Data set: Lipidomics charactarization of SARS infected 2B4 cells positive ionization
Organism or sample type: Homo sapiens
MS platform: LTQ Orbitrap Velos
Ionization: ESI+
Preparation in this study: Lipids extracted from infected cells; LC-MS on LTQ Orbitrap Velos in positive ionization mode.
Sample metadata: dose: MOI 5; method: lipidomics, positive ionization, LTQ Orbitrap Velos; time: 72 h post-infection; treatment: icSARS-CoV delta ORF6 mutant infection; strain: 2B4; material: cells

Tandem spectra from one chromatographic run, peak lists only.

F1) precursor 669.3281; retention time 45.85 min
{"peak_mz": [277.215, 295.242, 339.981, 557.476, 613.450, 651.004, 652.259],
 "intensity": [9, 85, 26, 1, 14, 4, 100]}

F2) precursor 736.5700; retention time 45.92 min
{"peak_mz": [124.999, 184.072, 185.076, 186.076],
 "intensity": [2, 100, 24, 11]}

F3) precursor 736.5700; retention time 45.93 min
{"peak_mz": [184.010, 184.987, 185.993, 359.239, 376.227, 378.324, 498.428, 693.549, 718.644],
 "intensity": [100, 32, 14, 2, 1, 6, 1, 2, 2]}

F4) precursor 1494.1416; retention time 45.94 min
{"peak_mz": [732.628, 733.701, 734.645, 735.730, 747.714, 748.641, 759.777, 760.658, 761.654, 762.644, 774.670, 775.629, 776.756, 787.747, 917.792, 943.729, 944.795, 1435.170],
 "intensity": [7, 14, 90, 2, 2, 13, 1, 100, 16, 6, 15, 3, 2, 2, 5, 8, 5, 10]}

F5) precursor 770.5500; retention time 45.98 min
{"peak_mz": [184.025, 184.948, 627.630, 628.648, 629.561, 630.456],
 "intensity": [23, 2, 9, 22, 100, 4]}

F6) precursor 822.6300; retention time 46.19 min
{"peak_mz": [183.990, 184.984, 186.017, 508.382, 549.607, 551.519, 554.365, 555.454, 637.574, 639.555, 653.619, 679.675, 680.625, 681.593, 763.562, 804.441, 822.636],
 "intensity": [100, 10, 3, 2, 1, 1, 1, 2, 2, 4, 1, 1, 3, 16, 11, 2, 1]}

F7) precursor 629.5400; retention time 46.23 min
{"peak_mz": [201.144, 203.150, 204.140, 267.232, 269.207, 270.206, 271.217, 289.214, 341.321, 342.303, 343.296, 344.245, 345.262, 347.358, 395.311, 396.391, 573.668, 611.550],
 "intensity": [1, 4, 3, 2, 5, 6, 4, 2, 75, 100, 50, 2, 7, 1, 1, 2, 1, 2]}

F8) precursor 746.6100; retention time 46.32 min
{"peak_mz": [184.024, 185.007, 186.009, 504.387, 505.368, 506.371, 603.571, 604.575, 605.579, 703.522, 746.607],
 "intensity": [100, 15, 5, 1, 3, 2, 3, 5, 39, 5, 2]}

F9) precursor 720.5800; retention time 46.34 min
{"peak_mz": [184.025, 184.993, 186.035, 280.291, 479.358, 480.470, 482.357, 577.578, 578.576, 579.571, 580.206],
 "intensity": [100, 15, 5, 3, 2, 2, 1, 4, 6, 41, 1]}

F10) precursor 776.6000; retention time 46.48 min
{"peak_mz": [184.022, 185.006, 186.020, 364.238, 385.249, 387.282, 390.275, 391.352, 392.300, 418.321, 591.564, 635.651, 758.594],
 "intensity": [100, 26, 9, 1, 2, 9, 22, 1, 8, 2, 1, 3, 7]}

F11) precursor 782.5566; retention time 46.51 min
{"peak_mz": [184.005, 184.837, 599.535, 627.570, 641.578, 723.518, 724.603],
 "intensity": [47, 1, 17, 28, 5, 100, 2]}

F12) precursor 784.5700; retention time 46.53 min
{"peak_mz": [184.004, 184.993, 599.548, 600.549, 601.564, 628.622, 629.573, 643.667, 723.596, 724.552, 725.537],
 "intensity": [100, 5, 2, 7, 3, 1, 6, 1, 4, 47, 21]}

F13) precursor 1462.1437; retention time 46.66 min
{"peak_mz": [480.430, 717.686, 718.645, 719.963, 732.645, 744.634, 745.274, 758.681, 803.865, 829.765, 868.716, 901.770, 927.781, 1403.191],
 "intensity": [1, 1, 100, 1, 15, 97, 6, 15, 1, 1, 1, 7, 9, 5]}

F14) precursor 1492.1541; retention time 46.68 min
{"peak_mz": [718.614, 732.603, 734.678, 744.648, 745.636, 746.614, 747.624, 748.627, 758.649, 760.608, 761.674, 762.754, 774.625, 786.659, 788.627, 901.724, 957.687, 1433.156],
 "intensity": [76, 36, 3, 28, 12, 24, 18, 31, 6, 25, 3, 5, 100, 3, 15, 5, 9, 10]}

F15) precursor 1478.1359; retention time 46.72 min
{"peak_mz": [718.625, 719.675, 732.623, 733.578, 734.612, 744.631, 745.663, 746.710, 748.708, 758.689, 760.595, 761.316, 774.619, 845.702, 901.664, 927.786, 943.695, 1419.190],
 "intensity": [89, 2, 13, 3, 17, 20, 3, 3, 3, 3, 100, 4, 15, 1, 5, 1, 8, 8]}

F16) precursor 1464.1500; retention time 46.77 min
{"peak_mz": [718.637, 719.634, 720.650, 732.666, 733.653, 734.669, 744.646, 745.676, 746.675, 758.710, 759.692, 760.742, 901.702, 902.791, 903.815, 928.778, 929.807, 1405.138],
 "intensity": [79, 74, 52, 13, 10, 7, 52, 86, 100, 9, 13, 18, 8, 5, 4, 5, 8, 12]}

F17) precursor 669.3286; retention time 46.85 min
{"peak_mz": [277.225, 283.274, 295.241, 311.329, 339.970, 557.511, 613.451, 650.810, 652.203],
 "intensity": [9, 1, 82, 1, 24, 2, 29, 3, 100]}

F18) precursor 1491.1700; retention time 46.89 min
{"peak_mz": [718.585, 719.595, 744.637, 745.646, 746.627, 747.646, 758.724, 759.650, 760.660, 761.751, 771.753, 772.620, 773.620, 927.626, 928.789, 929.769, 930.716, 1432.281],
 "intensity": [5, 3, 62, 81, 100, 83, 11, 15, 11, 7, 3, 6, 5, 6, 10, 6, 5, 9]}

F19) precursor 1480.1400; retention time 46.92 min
{"peak_mz": [718.626, 719.619, 720.619, 733.653, 734.632, 735.618, 736.595, 744.644, 745.664, 746.646, 748.612, 760.642, 761.622, 762.627, 774.626, 775.634, 776.687, 1421.288],
 "intensity": [55, 96, 64, 17, 41, 21, 11, 10, 18, 39, 9, 64, 100, 66, 16, 17, 12, 16]}

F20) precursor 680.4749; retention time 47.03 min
{"peak_mz": [183.990, 279.274, 323.368, 331.275, 394.451, 495.553, 500.603, 535.602, 557.607, 567.450, 568.361, 620.672, 623.424, 624.443, 625.506, 645.355, 662.474, 663.460],
 "intensity": [4, 1, 1, 1, 2, 2, 1, 6, 5, 4, 8, 2, 16, 100, 2, 2, 14, 14]}

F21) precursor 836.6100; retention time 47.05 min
{"peak_mz": [184.008, 184.960, 524.417, 552.408, 651.572, 652.595, 653.559, 718.641, 719.638, 776.595, 777.574],
 "intensity": [100, 4, 2, 1, 92, 4, 1, 1, 5, 11, 7]}

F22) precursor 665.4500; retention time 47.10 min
{"peak_mz": [552.400, 553.392, 607.639, 608.521, 609.433, 610.087],
 "intensity": [5, 13, 1, 23, 100, 5]}

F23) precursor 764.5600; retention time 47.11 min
{"peak_mz": [184.015, 184.992, 186.015, 187.088, 280.353, 361.318, 373.307, 378.260, 379.181, 387.283, 392.253, 404.288, 406.304, 510.387, 579.531, 623.543, 746.596],
 "intensity": [15, 6, 4, 1, 2, 2, 1, 100, 2, 44, 3, 7, 5, 1, 3, 25, 18]}

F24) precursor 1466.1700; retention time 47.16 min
{"peak_mz": [706.711, 718.650, 719.640, 720.659, 721.631, 722.712, 732.689, 733.660, 734.653, 745.679, 746.676, 747.654, 748.670, 760.700, 761.665, 762.759, 903.810, 1407.315],
 "intensity": [6, 43, 51, 76, 14, 9, 7, 12, 14, 13, 100, 85, 65, 20, 11, 6, 9, 12]}

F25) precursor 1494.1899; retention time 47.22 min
{"peak_mz": [719.644, 720.633, 734.613, 745.669, 746.663, 747.644, 748.637, 749.624, 760.634, 761.663, 762.655, 774.648, 775.648, 776.752, 929.670, 930.745, 931.785, 1435.280],
 "intensity": [7, 11, 17, 4, 69, 100, 70, 8, 27, 17, 12, 13, 11, 5, 5, 8, 6, 9]}

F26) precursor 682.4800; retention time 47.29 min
{"peak_mz": [256.265, 264.238, 266.313, 345.304, 490.539, 502.508, 504.537, 520.510, 536.480, 557.921, 558.546, 577.559, 626.484, 646.603, 664.531, 665.604, 673.478, 674.131],
 "intensity": [3, 64, 7, 5, 3, 100, 10, 23, 32, 3, 34, 2, 6, 2, 11, 22, 9, 2]}

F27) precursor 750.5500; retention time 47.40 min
{"peak_mz": [184.025, 185.023, 186.049, 187.030, 266.293, 359.258, 361.283, 364.272, 365.357, 387.294, 388.086, 390.275, 391.184, 392.302, 510.408, 609.568, 663.446, 732.589],
 "intensity": [38, 16, 12, 3, 1, 13, 13, 100, 4, 44, 1, 52, 1, 39, 2, 13, 2, 27]}

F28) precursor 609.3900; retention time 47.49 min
{"peak_mz": [221.057, 281.030, 355.070, 371.116, 496.307, 497.317, 551.413, 552.409, 553.354, 554.074, 577.134],
 "intensity": [1, 1, 26, 1, 4, 9, 1, 24, 100, 4, 1]}

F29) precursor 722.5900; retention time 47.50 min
{"peak_mz": [184.016, 185.012, 186.032, 364.259, 607.423, 663.473, 664.126],
 "intensity": [100, 33, 13, 3, 2, 37, 1]}

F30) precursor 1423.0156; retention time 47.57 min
{"peak_mz": [627.813, 678.842, 703.638, 704.703, 705.809, 716.476, 718.780, 719.712, 720.624, 721.479, 732.617, 733.433, 805.925, 806.961, 901.807, 902.750, 903.706, 906.883],
 "intensity": [8, 7, 44, 7, 15, 7, 20, 13, 100, 14, 4, 6, 5, 5, 25, 8, 51, 3]}

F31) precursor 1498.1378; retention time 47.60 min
{"peak_mz": [704.759, 721.668, 722.622, 723.791, 725.668, 736.754, 747.034, 747.845, 748.808, 749.723, 750.678, 752.166, 752.843, 777.724, 792.722, 794.790, 933.802, 1439.309],
 "intensity": [19, 30, 21, 24, 29, 17, 21, 78, 53, 100, 44, 24, 17, 49, 20, 47, 29, 34]}

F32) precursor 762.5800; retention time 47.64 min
{"peak_mz": [184.011, 184.997, 186.024, 378.247, 577.572],
 "intensity": [100, 29, 10, 2, 2]}

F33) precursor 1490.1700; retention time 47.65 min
{"peak_mz": [718.624, 720.662, 732.637, 744.636, 745.730, 746.658, 747.340, 758.654, 759.674, 760.693, 770.684, 771.739, 772.676, 784.679, 786.755, 927.707, 929.815, 1431.245],
 "intensity": [8, 8, 2, 66, 5, 100, 3, 12, 1, 12, 6, 1, 14, 2, 2, 9, 5, 7]}

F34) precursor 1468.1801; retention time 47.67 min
{"peak_mz": [720.649, 721.659, 722.637, 734.635, 735.647, 736.677, 746.664, 747.659, 748.672, 760.660, 761.653, 762.656, 903.832, 904.790, 905.698, 930.751, 931.723, 1409.297],
 "intensity": [65, 91, 50, 10, 14, 8, 54, 100, 66, 8, 16, 10, 4, 7, 6, 8, 7, 10]}

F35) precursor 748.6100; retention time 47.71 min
{"peak_mz": [184.053, 185.044, 186.033, 364.294, 385.256],
 "intensity": [100, 30, 12, 5, 1]}

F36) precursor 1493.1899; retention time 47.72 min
{"peak_mz": [720.661, 721.724, 745.686, 746.662, 747.662, 748.734, 749.722, 760.682, 761.673, 772.689, 773.754, 774.756, 832.789, 871.735, 929.716, 930.800, 1434.314],
 "intensity": [5, 6, 2, 91, 100, 4, 2, 16, 14, 6, 8, 1, 1, 2, 9, 9, 6]}

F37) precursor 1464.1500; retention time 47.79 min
{"peak_mz": [718.625, 719.600, 720.640, 732.650, 734.659, 744.650, 745.654, 746.663, 747.774, 758.665, 760.655, 803.722, 901.766, 903.830, 927.795, 929.738, 1405.199],
 "intensity": [54, 3, 46, 11, 7, 31, 3, 100, 2, 5, 11, 1, 8, 2, 3, 4, 7]}

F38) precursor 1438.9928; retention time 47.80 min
{"peak_mz": [692.751, 693.728, 718.622, 719.641, 720.648, 721.648, 722.625, 732.762, 733.657, 734.709, 735.740, 746.705, 747.753, 901.736, 902.757, 903.778, 904.789, 1380.335],
 "intensity": [5, 6, 50, 57, 100, 92, 3, 13, 11, 10, 13, 6, 8, 5, 9, 5, 4, 7]}

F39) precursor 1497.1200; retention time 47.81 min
{"peak_mz": [721.735, 722.754, 723.623, 735.667, 736.702, 746.659, 747.665, 748.672, 749.656, 750.719, 751.724, 761.722, 762.654, 763.676, 775.738, 776.662, 777.684, 1438.258],
 "intensity": [18, 19, 16, 13, 9, 17, 44, 84, 100, 49, 12, 14, 27, 12, 14, 23, 8, 14]}

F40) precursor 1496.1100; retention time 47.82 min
{"peak_mz": [184.072, 185.076, 186.076, 186.129, 186.205, 245.897, 334.156, 427.108, 496.245, 571.779, 584.530, 1101.502, 1155.782, 1203.465, 1353.107, 1360.782, 1424.245, 1430.382],
 "intensity": [100, 19, 10, 4, 4, 4, 5, 4, 4, 4, 4, 4, 5, 3, 4, 5, 3, 4]}

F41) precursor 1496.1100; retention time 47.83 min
{"peak_mz": [720.719, 721.726, 722.610, 735.635, 746.639, 747.666, 748.669, 749.678, 750.752, 760.676, 761.682, 762.684, 763.763, 774.764, 775.758, 776.764, 932.719, 1437.314],
 "intensity": [13, 18, 16, 11, 28, 91, 100, 78, 24, 8, 26, 29, 18, 9, 16, 10, 7, 11]}

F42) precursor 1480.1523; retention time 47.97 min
{"peak_mz": [718.651, 719.777, 720.644, 721.597, 732.738, 733.601, 734.651, 746.661, 747.668, 748.632, 760.626, 761.617, 762.707, 774.657, 903.715, 917.762, 943.729, 1421.199],
 "intensity": [3, 5, 100, 3, 2, 3, 31, 30, 6, 5, 74, 6, 4, 17, 2, 3, 10, 8]}

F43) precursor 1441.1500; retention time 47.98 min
{"peak_mz": [720.630, 721.661, 722.728, 723.677, 734.686, 735.691, 805.855, 806.833, 903.724, 904.713, 1382.175],
 "intensity": [99, 100, 4, 1, 15, 16, 2, 2, 7, 9, 6]}

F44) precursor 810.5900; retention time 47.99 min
{"peak_mz": [184.014, 184.970, 524.375, 625.545, 626.605, 627.524, 630.618, 669.533, 750.555, 751.557, 792.630, 793.626],
 "intensity": [100, 3, 1, 11, 2, 3, 1, 2, 10, 12, 1, 2]}

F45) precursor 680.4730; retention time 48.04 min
{"peak_mz": [184.035, 262.100, 342.316, 395.389, 400.433, 425.502, 514.609, 552.345, 557.598, 583.543, 607.552, 620.579, 623.409, 624.586, 638.759, 645.494, 662.744, 663.574],
 "intensity": [13, 7, 7, 10, 9, 14, 10, 7, 10, 8, 20, 19, 10, 76, 17, 21, 60, 100]}

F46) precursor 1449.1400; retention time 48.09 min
{"peak_mz": [693.675, 702.295, 703.727, 704.901, 705.718, 717.687, 730.744, 744.749, 746.743, 747.608, 760.716, 870.718, 871.726, 886.792, 914.835, 927.874, 929.627, 1431.164],
 "intensity": [3, 3, 59, 5, 11, 5, 6, 6, 100, 6, 13, 4, 3, 5, 3, 4, 95, 2]}

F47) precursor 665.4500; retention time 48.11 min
{"peak_mz": [323.213, 325.858, 384.127, 437.699, 439.199, 440.203, 441.205, 495.264, 496.265, 497.268, 546.565, 551.322, 552.328, 553.330, 608.387, 609.392],
 "intensity": [1, 1, 1, 1, 4, 16, 14, 12, 70, 100, 1, 2, 23, 62, 3, 13]}

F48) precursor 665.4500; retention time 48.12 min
{"peak_mz": [552.382, 553.366, 607.627, 608.490, 609.414, 610.187],
 "intensity": [6, 13, 1, 22, 100, 4]}

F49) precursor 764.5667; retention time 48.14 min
{"peak_mz": [183.995, 185.087, 186.072, 187.090, 373.333, 376.256, 378.268, 379.381, 387.291, 392.461, 404.276, 406.327, 578.671, 579.627, 623.541, 663.620, 705.570, 746.590],
 "intensity": [37, 12, 11, 4, 3, 3, 100, 5, 55, 8, 7, 5, 6, 16, 80, 6, 3, 22]}

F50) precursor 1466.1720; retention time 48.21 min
{"peak_mz": [706.696, 718.710, 719.657, 720.643, 721.579, 722.733, 734.657, 744.720, 746.625, 747.640, 748.721, 760.643, 805.708, 831.787, 870.717, 903.715, 929.722, 1407.148],
 "intensity": [1, 2, 2, 83, 4, 2, 15, 1, 100, 6, 4, 15, 2, 1, 1, 7, 8, 6]}

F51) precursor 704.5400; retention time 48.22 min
{"peak_mz": [95.085, 97.101, 109.100, 121.100, 124.999, 135.116, 184.072, 185.075, 266.282, 267.286, 268.288, 314.274, 339.287, 340.290, 341.293, 364.257, 365.261, 366.263],
 "intensity": [2, 2, 2, 2, 2, 2, 100, 11, 3, 3, 1, 2, 16, 26, 16, 3, 4, 3]}

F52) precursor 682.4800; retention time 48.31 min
{"peak_mz": [264.259, 279.312, 280.238, 283.120, 441.318, 442.310, 502.585, 504.597, 520.609, 536.600, 544.550, 562.643, 584.553, 585.479, 626.381, 664.706, 665.607, 673.587],
 "intensity": [59, 6, 6, 3, 24, 21, 100, 18, 26, 7, 6, 79, 70, 3, 11, 32, 27, 12]}

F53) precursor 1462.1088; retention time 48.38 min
{"peak_mz": [478.464, 683.558, 704.569, 716.615, 718.627, 720.686, 730.704, 732.629, 742.567, 744.620, 746.644, 747.359, 756.670, 758.649, 772.600, 901.790, 927.703, 1403.171],
 "intensity": [4, 4, 5, 29, 99, 13, 4, 18, 13, 100, 41, 4, 8, 12, 11, 9, 10, 16]}

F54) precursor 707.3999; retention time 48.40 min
{"peak_mz": [184.015, 184.984, 186.002, 237.182, 266.272, 321.993, 333.328, 351.321, 366.299, 367.383, 441.355, 561.603, 566.623, 583.650, 587.683, 609.622, 688.796, 690.337],
 "intensity": [100, 14, 1, 1, 2, 27, 21, 89, 1, 1, 1, 1, 4, 3, 2, 3, 3, 62]}

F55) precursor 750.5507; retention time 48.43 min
{"peak_mz": [184.064, 185.095, 186.054, 266.306, 359.270, 361.258, 364.247, 365.212, 366.237, 387.297, 390.290, 392.296, 412.339, 510.349, 609.567, 707.533, 732.591, 733.477],
 "intensity": [13, 5, 5, 3, 11, 14, 100, 5, 2, 47, 60, 34, 2, 2, 15, 21, 29, 2]}

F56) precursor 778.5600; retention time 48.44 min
{"peak_mz": [361.284, 364.250, 385.285, 386.284, 387.283, 389.319, 390.284, 391.322, 392.295, 393.297, 394.278, 415.321, 418.306, 637.586, 638.302, 759.648, 760.591],
 "intensity": [3, 12, 6, 11, 12, 12, 31, 1, 33, 31, 16, 7, 16, 100, 3, 2, 18]}

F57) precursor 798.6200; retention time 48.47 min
{"peak_mz": [184.043, 185.025, 186.011, 657.565, 675.638, 738.661, 739.540, 755.540],
 "intensity": [100, 18, 4, 3, 1, 1, 2, 12]}

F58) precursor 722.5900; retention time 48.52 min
{"peak_mz": [184.048, 185.038, 186.018, 364.331, 663.499, 705.526],
 "intensity": [100, 32, 12, 3, 10, 1]}

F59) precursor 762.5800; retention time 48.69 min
{"peak_mz": [184.022, 185.012, 186.038, 378.253, 577.571],
 "intensity": [100, 28, 10, 2, 3]}

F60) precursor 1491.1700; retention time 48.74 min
{"peak_mz": [718.703, 719.591, 720.658, 721.645, 744.636, 745.677, 746.737, 747.761, 758.761, 759.637, 760.745, 761.769, 770.697, 771.732, 772.674, 773.627, 928.784, 1432.278],
 "intensity": [8, 13, 29, 27, 67, 67, 100, 86, 18, 15, 11, 15, 15, 19, 16, 16, 10, 13]}

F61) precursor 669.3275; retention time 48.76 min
{"peak_mz": [277.278, 295.267, 311.377, 340.002, 382.463, 544.566, 545.645, 557.495, 595.223, 613.478, 614.115, 650.642, 652.194, 652.956],
 "intensity": [5, 45, 1, 16, 1, 2, 1, 8, 1, 100, 3, 3, 57, 1]}

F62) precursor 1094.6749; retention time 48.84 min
{"peak_mz": [311.249, 340.002, 413.411, 720.450, 746.648, 747.726, 754.850, 761.863, 806.692, 809.478, 871.877, 890.010, 936.176, 961.854, 1004.250, 1067.022, 1076.455, 1077.074],
 "intensity": [18, 70, 22, 100, 21, 48, 32, 33, 28, 28, 17, 26, 42, 27, 29, 29, 78, 48]}

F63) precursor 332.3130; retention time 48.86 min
{"peak_mz": [99.072, 104.102, 118.110, 122.022, 122.884, 233.183, 253.067, 261.201, 277.149, 284.297, 285.329, 290.246, 296.318, 297.269, 314.287, 315.216, 332.308],
 "intensity": [1, 1, 1, 49, 1, 1, 1, 1, 1, 22, 2, 1, 2, 1, 17, 5, 100]}

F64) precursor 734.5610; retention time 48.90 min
{"peak_mz": [184.017, 184.915, 294.296, 496.396, 593.588],
 "intensity": [100, 5, 13, 1, 3]}

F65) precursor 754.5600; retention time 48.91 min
{"peak_mz": [294.305, 295.296, 361.264, 362.274, 363.275, 364.241, 365.267, 390.301, 392.314, 393.291, 394.289, 613.586, 695.497, 735.615, 736.601, 737.226],
 "intensity": [1, 2, 14, 26, 17, 2, 2, 3, 64, 100, 59, 23, 3, 1, 32, 1]}

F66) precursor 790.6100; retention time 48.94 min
{"peak_mz": [184.045, 185.017, 186.055, 385.302, 406.354, 550.457, 605.610, 649.583, 731.567, 747.565, 772.712],
 "intensity": [100, 23, 6, 1, 5, 1, 19, 12, 2, 5, 1]}

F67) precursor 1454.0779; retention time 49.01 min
{"peak_mz": [692.693, 693.728, 706.590, 707.709, 719.867, 720.625, 721.679, 722.683, 733.699, 734.593, 735.643, 746.657, 747.635, 748.667, 761.779, 903.496, 917.702, 1395.097],
 "intensity": [4, 6, 6, 10, 11, 95, 18, 12, 18, 100, 12, 7, 21, 26, 10, 5, 9, 10]}

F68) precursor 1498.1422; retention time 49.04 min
{"peak_mz": [718.501, 732.716, 737.740, 738.742, 749.780, 751.611, 760.578, 761.584, 766.591, 778.914, 782.613, 788.635, 794.863, 796.650, 824.793, 884.423, 912.698, 1352.131],
 "intensity": [29, 66, 45, 43, 36, 62, 24, 41, 77, 24, 26, 27, 23, 61, 22, 24, 27, 100]}

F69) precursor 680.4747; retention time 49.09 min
{"peak_mz": [184.007, 185.078, 383.953, 441.349, 537.662, 538.571, 539.550, 564.666, 568.394, 583.588, 606.379, 620.624, 623.438, 624.439, 627.585, 645.378, 662.558, 663.507],
 "intensity": [18, 8, 4, 5, 6, 4, 48, 5, 10, 7, 5, 7, 13, 100, 4, 9, 67, 51]}

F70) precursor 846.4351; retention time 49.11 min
{"peak_mz": [182.204, 183.998, 459.454, 507.346, 564.348, 575.683, 586.619, 660.703, 661.646, 662.556, 705.627, 774.589, 785.620, 786.602, 787.697, 788.611, 828.832, 829.716],
 "intensity": [2, 29, 2, 3, 3, 2, 2, 3, 100, 4, 9, 2, 6, 66, 23, 1, 4, 2]}

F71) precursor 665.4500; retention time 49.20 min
{"peak_mz": [184.072, 268.870, 383.138, 384.140, 385.142, 427.406, 433.816, 439.201, 440.203, 441.205, 495.262, 496.265, 497.268, 497.416, 552.328, 553.331, 566.689, 609.393],
 "intensity": [2, 1, 1, 2, 3, 1, 1, 6, 21, 22, 13, 73, 100, 2, 14, 34, 1, 4]}

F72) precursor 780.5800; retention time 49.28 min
{"peak_mz": [183.989, 295.345, 387.265, 388.277, 389.283, 391.483, 392.287, 393.273, 394.271, 418.282, 419.281, 420.309, 611.538, 638.577, 639.574, 721.488, 761.641, 762.602],
 "intensity": [4, 2, 21, 42, 27, 2, 69, 100, 52, 3, 5, 3, 3, 2, 28, 5, 5, 31]}

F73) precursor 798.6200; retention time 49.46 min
{"peak_mz": [184.009, 184.984, 186.006, 613.623, 655.640, 656.576, 657.585, 664.655, 739.527, 755.512],
 "intensity": [100, 17, 5, 1, 1, 2, 17, 1, 3, 4]}

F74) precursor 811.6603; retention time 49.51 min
{"peak_mz": [184.019, 184.889, 626.576, 627.557, 628.572, 751.583, 752.572, 753.540, 793.695],
 "intensity": [100, 4, 2, 7, 12, 39, 65, 4, 23]}
